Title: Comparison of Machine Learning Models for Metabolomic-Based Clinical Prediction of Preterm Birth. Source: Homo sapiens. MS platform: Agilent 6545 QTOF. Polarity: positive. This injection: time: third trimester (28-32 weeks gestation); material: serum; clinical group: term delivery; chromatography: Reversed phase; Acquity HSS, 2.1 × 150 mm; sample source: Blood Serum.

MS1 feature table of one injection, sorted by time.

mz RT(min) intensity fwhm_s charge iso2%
191.030 3.92 9.1e2 3 - -
246.169 3.93 4.3e3 3 1 -
144.102 3.93 3.4e3 3 - -
295.131 3.93 2.5e3 3 1 -
405.217 3.93 6.2e2 8 - -
374.204 3.93 4.3e3 3 1 -
147.041 3.93 3.8e3 3 1 -
225.159 3.93 3.6e3 4 1 -
289.125 3.93 2.9e3 4 1 -
88.039 3.93 1.1e3 4 - -
190.084 3.93 7.9e2 3 - -
521.295 3.93 7.3e2 10 - -
172.096 3.93 7.2e2 4 - -
80.507 3.94 9.3e2 4 - -
241.068 3.94 5.9e2 6 - -
123.080 3.95 4.3e3 4 - -
247.078 3.95 2.4e3 3 - -
101.020 3.95 2.4e3 4 - -
303.131 3.95 1.4e3 4 - -
327.200 3.95 8.0e2 3 - -
121.534 3.95 7.4e2 4 - -
182.115 3.95 4.0e3 3 - -
344.226 3.95 2.0e3 3 - -
105.033 3.95 1.6e3 4 - -
195.063 3.95 1.3e3 8 - -
194.117 3.95 1.0e3 4 - -
256.116 3.95 9.0e2 4 - -
148.562 3.95 5.8e2 4 - -
206.012 3.96 1.5e3 3 - -
176.068 3.96 1.4e3 3 - -
342.106 3.96 8.7e2 3 - -
203.029 3.96 8.5e2 5 - -
320.124 3.96 1.7e3 3 - -
163.039 3.96 1.4e3 3 - -
211.057 3.96 1.3e3 5 - -
170.081 3.96 1.2e3 4 - -
124.076 3.96 1.1e3 5 - -
255.170 3.96 7.8e2 3 - -
499.251 3.97 9.0e2 4 - -
345.177 3.97 8.8e2 4 - -
343.030 3.97 7.5e2 4 - -
214.045 3.97 7.0e2 4 - -
515.282 3.97 4.7e3 7 1 -
291.167 3.97 4.3e3 3 1 -
404.214 3.97 3.2e3 7 - -
218.138 3.97 7.7e2 4 - -
183.101 3.98 4.8e3 7 1 -
589.319 3.98 2.3e3 7 1 -
183.063 3.98 2.2e3 4 - -
543.278 3.98 1.1e3 11 - -
229.141 3.98 6.7e2 3 - -
654.346 3.98 1.5e3 5 1 -
478.250 3.98 1.3e3 7 - -
764.429 3.98 1.3e3 5 - -
370.105 3.98 7.9e2 3 - -
189.013 3.99 3.6e3 3 - -
501.266 3.99 7.1e2 15 - -
112.515 3.99 6.9e2 3 - -
167.031 4.00 9.4e2 3 - -
127.039 4.00 7.7e2 3 - -
175.034 4.00 4.2e3 8 - -
388.220 4.00 2.0e3 3 1 -
559.308 4.00 1.9e3 15 - -
386.203 4.00 1.6e3 13 - -
196.100 4.00 1.5e3 3 - -
151.073 4.00 1.4e3 4 - -
557.293 4.00 6.6e2 28 - -
265.104 4.01 9.8e2 8 - -
147.031 4.01 9.3e2 45 - -
839.449 4.01 8.6e2 6 - -
305.148 4.01 8.2e2 4 - -
612.334 4.01 7.6e2 21 1 -
226.106 4.01 7.4e2 9 - -
301.151 4.01 5.9e2 7 - -
255.119 4.02 2.3e3 11 - -
198.110 4.02 8.9e2 7 - -
728.382 4.02 9.5e2 6 1 -
290.158 4.02 7.4e2 4 - -
307.162 4.02 7.2e2 4 - -
158.118 4.02 7.1e2 7 - -
253.104 4.03 3.1e3 4 1 -
700.387 4.03 2.0e3 24 - -
667.377 4.03 9.0e2 12 - -
196.058 4.04 1.5e3 4 - -
275.144 4.05 3.4e3 3 1 -
251.088 4.05 1.2e3 4 - -
189.050 4.05 1.7e3 3 - -
542.300 4.05 1.6e3 19 - -
701.390 4.05 8.3e2 24 - -
174.112 4.05 7.4e2 4 - -
308.688 4.05 6.3e2 11 - -
213.073 4.06 3.0e3 3 1 -
524.283 4.06 1.4e3 8 1 -
183.033 4.06 6.5e2 4 - -
155.107 4.07 9.7e2 6 - -
463.290 4.07 7.2e2 3 - -
97.065 4.07 1.2e3 8 - -
100.076 4.08 1.4e3 10 - -
95.086 4.08 1.2e3 10 - -
293.185 4.08 1.1e3 3 - -
275.080 4.08 1.2e3 6 - -
165.048 4.08 1.2e3 4 - -
366.237 4.09 3.0e3 3 - -
211.057 4.09 3.0e3 3 1 -
616.368 4.09 1.0e3 10 1 -
128.107 4.09 1.4e3 4 - -
377.140 4.09 1.1e3 3 - -
414.198 4.10 9.2e2 3 1 -
219.099 4.10 8.9e2 3 - -
113.023 4.10 8.8e2 4 - -
115.040 4.10 8.2e2 5 - -
398.204 4.10 6.1e2 10 - -
185.079 4.11 3.4e3 4 - -
594.324 4.11 1.9e3 16 - -
138.054 4.11 6.3e2 3 - -
127.039 4.11 9.0e2 4 - -
289.151 4.11 8.3e2 20 - -
289.125 4.12 4.7e3 3 1 -
317.206 4.12 2.2e3 3 1 -
640.360 4.12 1.6e3 14 - -
177.051 4.12 8.9e2 4 - -
255.083 4.12 1.7e3 4 - -
441.246 4.12 1.5e3 6 1 -
172.103 4.12 1.4e3 4 - -
121.101 4.12 7.7e2 3 - -
286.106 4.12 7.6e2 3 - -
227.125 4.13 1.4e3 6 - -
260.166 4.13 8.8e2 4 - -
243.083 4.13 8.5e2 4 - -
116.106 4.13 7.1e2 3 - -
126.059 4.13 6.3e2 3 - -
127.055 4.13 2.1e3 4 - -
95.049 4.13 9.0e2 3 - -
243.138 4.13 8.1e2 3 - -
203.138 4.14 1.7e3 3 - -
202.084 4.14 1.3e3 4 - -
161.560 4.14 1.2e3 3 - -
186.068 4.14 1.1e3 4 - -
126.091 4.14 6.0e2 4 - -
251.125 4.14 4.2e3 3 1 -
344.193 4.15 4.3e3 8 1 -
141.091 4.15 1.3e3 4 - -
371.226 4.15 6.4e2 4 - -
595.327 4.15 5.8e2 22 - -
201.109 4.16 1.1e3 3 - -
205.085 4.16 1.0e3 5 - -
183.033 4.16 9.6e2 4 - -
189.050 4.17 2.2e3 3 - -
245.185 4.17 2.1e3 3 - -
99.080 4.17 7.5e2 4 - -
202.596 4.17 7.1e2 2 - -
91.054 4.17 6.2e2 4 - -
257.099 4.17 1.8e3 3 - -
221.128 4.17 1.6e3 3 - -
152.036 4.17 1.5e3 4 - -
753.449 4.17 1.1e3 2 1 -
309.081 4.17 9.5e2 3 - -
172.549 4.17 9.1e2 3 - -
112.533 4.17 8.6e2 4 - -
263.138 4.17 6.9e2 3 - -
127.074 4.18 1.4e3 11 - -
305.147 4.18 6.3e2 2 - -
123.092 4.18 5.9e2 3 - -
263.052 4.18 2.7e3 3 - -
207.103 4.18 2.1e3 2 - -
105.033 4.18 1.1e3 4 - -
237.073 4.18 6.2e2 12 - -
160.133 4.19 4.4e3 3 1 -
165.052 4.19 2.0e3 3 - -
114.128 4.19 1.7e3 3 - -
550.259 4.19 1.1e3 3 2 -
372.497 4.19 1.1e3 4 3 -
125.059 4.19 9.6e2 4 - -
509.272 4.19 8.6e2 18 - -
253.154 4.19 7.7e2 4 - -
180.066 4.19 7.2e2 3 - -
333.147 4.19 3.1e3 4 1 -
653.368 4.19 1.8e3 18 - -
345.178 4.19 8.1e2 6 - -
135.080 4.19 7.7e2 3 - -
218.063 4.19 6.6e2 3 - -
197.115 4.21 3.5e3 5 - -
291.167 4.21 1.2e3 6 - -
116.550 4.21 6.4e2 6 - -
350.206 4.21 5.8e2 4 - -
294.085 4.21 1.1e3 6 - -
227.149 4.21 9.4e2 3 - -
242.084 4.21 8.6e2 5 - -
191.029 4.21 8.0e2 3 - -
193.143 4.22 2.1e3 5 - -
123.080 4.23 2.3e3 4 - -
148.562 4.23 1.1e3 3 - -
301.095 4.23 7.2e2 4 - -
340.258 4.23 1.7e3 3 - -
636.761 4.23 6.4e2 3 2 -
626.351 4.24 3.1e3 21 1 -
402.862 4.24 3.0e3 3 3 -
811.455 4.24 2.9e3 11 1 11
235.094 4.24 2.8e3 6 1 -
311.886 4.24 2.7e3 3 2 -
622.763 4.24 2.7e3 3 2 -
420.835 4.24 9.7e2 3 - -
633.753 4.24 9.4e2 3 2 -
778.444 4.24 9.1e2 8 - -
610.319 4.24 8.7e2 5 1 -
287.143 4.24 8.1e2 7 - -
714.401 4.24 6.8e2 8 - -
410.848 4.24 6.4e2 3 3 -
654.361 4.24 6.3e2 4 - -
402.235 4.24 4.6e3 4 1 -
625.771 4.24 2.0e3 3 2 -
312.136 4.24 1.7e3 4 - -
217.098 4.24 9.8e2 4 - -
950.517 4.24 7.9e2 9 - -
513.302 4.24 6.5e2 3 - -
166.086 4.24 6.4e2 5 - -
252.125 4.24 6.0e2 5 - -
670.376 4.25 2.7e3 13 1 -
129.090 4.25 1.4e3 4 - -
723.403 4.25 1.2e3 10 1 -
529.731 4.25 6.8e2 4 2 -
353.490 4.25 2.1e3 4 3 -
986.565 4.25 8.0e2 6 - -
463.529 4.26 3.1e3 4 3 -
450.880 4.26 2.3e3 4 3 -
635.351 4.26 1.7e3 7 1 -
521.748 4.26 1.7e3 4 2 -
348.149 4.26 1.6e3 3 - -
253.140 4.26 1.2e3 4 - -
361.152 4.26 1.1e3 6 - -
364.221 4.26 9.9e2 15 - -
176.068 4.26 6.6e2 3 - -
686.807 4.27 3.8e3 3 2 -
347.899 4.27 2.6e3 3 2 -
694.789 4.27 1.4e3 3 2 -
326.391 4.27 1.0e3 3 - -
697.797 4.27 9.8e2 3 2 -
231.059 4.27 6.6e2 6 - -
229.104 4.27 4.7e3 6 - -
434.518 4.27 2.6e3 3 3 -
643.291 4.27 2.5e3 3 2 -
326.141 4.27 1.4e3 3 - -
421.869 4.27 1.4e3 3 3 -
175.073 4.27 1.3e3 3 - -
668.361 4.27 1.0e3 10 1 -
768.848 4.28 1.5e3 4 2 -
651.273 4.28 9.2e2 3 2 -
179.154 4.28 8.1e2 3 - -
299.109 4.28 6.3e2 5 - -
654.282 4.28 6.3e2 4 2 -
109.065 4.28 8.1e2 5 - -
555.312 4.28 6.3e2 20 - -
889.513 4.28 6.3e2 9 - -
169.085 4.29 2.5e3 5 - -
177.052 4.29 1.9e3 4 - -
705.392 4.29 1.9e3 11 1 -
208.095 4.29 1.6e3 3 - -
205.083 4.29 1.0e3 4 - -
269.099 4.29 9.1e2 6 - -
421.168 4.29 6.1e2 6 - -
654.368 4.29 5.8e2 12 - -
207.063 4.29 1.8e3 19 - -
152.070 4.29 1.1e3 3 - -
319.168 4.29 7.3e2 4 - -
372.219 4.29 6.6e2 6 - -
175.034 4.30 3.6e3 7 - -
497.272 4.30 1.7e3 24 1 -
273.130 4.30 1.5e3 3 - -
400.219 4.30 1.2e3 15 - -
194.115 4.30 9.4e2 8 - -
737.419 4.30 2.3e3 22 1 -
135.080 4.30 1.5e3 4 - -
254.174 4.30 7.1e2 4 - -
224.127 4.30 6.9e2 4 - -
363.198 4.31 4.6e3 4 1 -
922.523 4.31 2.5e3 4 1 -
552.314 4.31 1.5e3 5 - -
109.101 4.31 8.6e2 3 - -
234.110 4.32 2.3e3 3 - -
432.279 4.32 1.2e3 3 1 -
456.249 4.32 1.1e3 5 - -
782.447 4.32 9.7e2 16 - -
638.300 4.32 7.8e2 3 2 -
560.311 4.32 6.3e2 22 - -
271.115 4.33 1.1e3 5 - -
254.136 4.33 6.6e2 4 - -
765.417 4.34 2.0e3 4 1 -
386.203 4.34 1.1e3 4 - -
174.068 4.34 9.3e2 4 - -
211.132 4.34 8.3e2 5 - -
380.649 4.34 7.5e2 4 2 -
418.229 4.34 6.8e2 14 - -
386.143 4.34 6.7e2 4 - -
760.288 4.34 6.6e2 3 2 -
782.268 4.34 5.9e2 4 2 -
380.899 4.34 5.8e2 4 - -
755.311 4.34 4.2e3 3 2 -
496.549 4.34 2.3e3 4 3 -
781.444 4.34 2.1e3 15 - -
214.105 4.34 1.7e3 4 - -
283.114 4.34 1.4e3 5 - -
779.430 4.34 1.0e3 8 1 -
774.283 4.34 9.2e2 4 1 -
514.520 4.34 8.1e2 4 3 -
771.277 4.34 7.9e2 3 2 -
275.143 4.34 7.7e2 11 - -
987.559 4.34 6.7e2 25 - -
777.292 4.34 6.4e2 4 2 -
506.860 4.34 5.9e2 4 - -
876.483 4.35 1.9e3 6 1 -
507.195 4.35 1.7e3 3 3 -
763.294 4.35 1.6e3 4 2 -
766.301 4.35 1.3e3 4 2 -
377.408 4.35 1.1e3 4 - -
263.149 4.35 7.1e2 3 - -
503.876 4.35 6.1e2 3 3 -
136.075 4.35 1.1e3 6 - -
386.393 4.35 6.2e2 3 - -
774.786 4.36 6.9e2 4 - -
196.094 4.37 3.1e3 4 - -
583.310 4.37 7.0e2 8 - -
114.091 4.37 9.0e2 6 - -
120.055 4.37 9.0e2 4 - -
247.141 4.37 6.0e2 4 - -
419.756 4.38 1.1e3 10 - -
179.068 4.38 8.8e2 6 - -
213.110 4.38 4.3e3 4 - -
721.389 4.38 6.8e2 8 1 -
763.434 4.39 3.9e3 16 1 -
303.140 4.39 3.3e3 7 1 -
166.122 4.39 3.3e3 3 1 -
834.470 4.39 7.9e2 14 - -
217.099 4.39 6.5e2 5 - -
451.214 4.39 2.6e3 3 1 -
293.083 4.39 2.4e3 3 - -
161.057 4.39 1.5e3 3 - -
506.277 4.39 1.0e3 12 2 -
525.268 4.39 7.1e2 4 - -
427.754 4.39 5.8e2 11 - -
816.460 4.40 9.7e2 14 1 -
235.070 4.40 1.7e3 3 - -
377.174 4.40 1.3e3 3 - -
497.774 4.40 6.5e2 10 - -
237.068 4.41 6.0e2 3 - -
477.306 4.42 3.0e3 9 1 -
505.871 4.42 2.3e3 4 3 -
609.790 4.42 4.2e3 3 2 -
750.320 4.42 1.6e3 3 2 -
284.146 4.42 1.2e3 4 - -
419.511 4.42 8.8e2 3 3 -
183.101 4.43 1.9e3 5 - -
493.222 4.43 1.5e3 3 3 -
172.133 4.43 7.0e2 4 - -
989.565 4.43 3.1e3 11 1 -
225.073 4.43 2.5e3 8 - -
255.119 4.43 1.9e3 8 - -
111.117 4.43 1.1e3 3 - -
620.781 4.43 6.0e2 3 2 -
746.419 4.44 1.2e3 9 - -
663.381 4.44 9.4e2 9 - -
760.334 4.44 6.2e2 4 2 -
171.100 4.44 1.5e3 4 - -
347.159 4.44 1.3e3 3 - -
516.758 4.45 1.8e3 3 2 -
242.150 4.45 7.6e2 3 - -
275.136 4.45 4.7e3 3 1 7
191.068 4.45 4.0e3 3 1 -
874.502 4.45 2.8e3 14 - -
747.419 4.45 6.2e2 10 - -
892.512 4.46 1.3e3 15 - -
139.075 4.46 1.0e3 5 - -
303.167 4.46 8.0e2 16 - -
620.339 4.46 7.5e2 17 - -
253.152 4.46 6.7e2 3 - -
616.342 4.46 5.8e2 23 - -
257.099 4.46 4.4e3 4 - -
251.088 4.46 1.1e3 5 - -
476.302 4.46 9.8e2 3 - -
808.832 4.46 8.7e2 3 2 -
242.107 4.46 8.1e2 6 - -
455.262 4.47 4.6e3 5 1 -
209.115 4.47 1.6e3 4 1 -
562.313 4.47 7.8e2 12 - -
207.099 4.48 1.7e3 9 - -
475.290 4.48 1.3e3 12 2 -
217.106 4.48 8.4e2 4 - -
849.488 4.48 7.0e2 22 - -
875.504 4.48 1.4e3 15 - -
258.131 4.48 1.0e3 10 - -
486.280 4.48 7.8e2 13 1 -
254.174 4.48 7.4e2 5 - -
240.180 4.49 2.8e3 3 - -
407.223 4.49 2.5e3 3 1 -
514.306 4.49 1.4e3 13 1 -
257.980 4.49 6.1e2 8 - -
185.128 4.50 3.2e3 3 1 -
848.487 4.50 1.5e3 21 - -
223.154 4.50 1.3e3 3 - -
155.107 4.50 8.4e2 5 - -
175.073 4.50 4.8e3 3 1 -
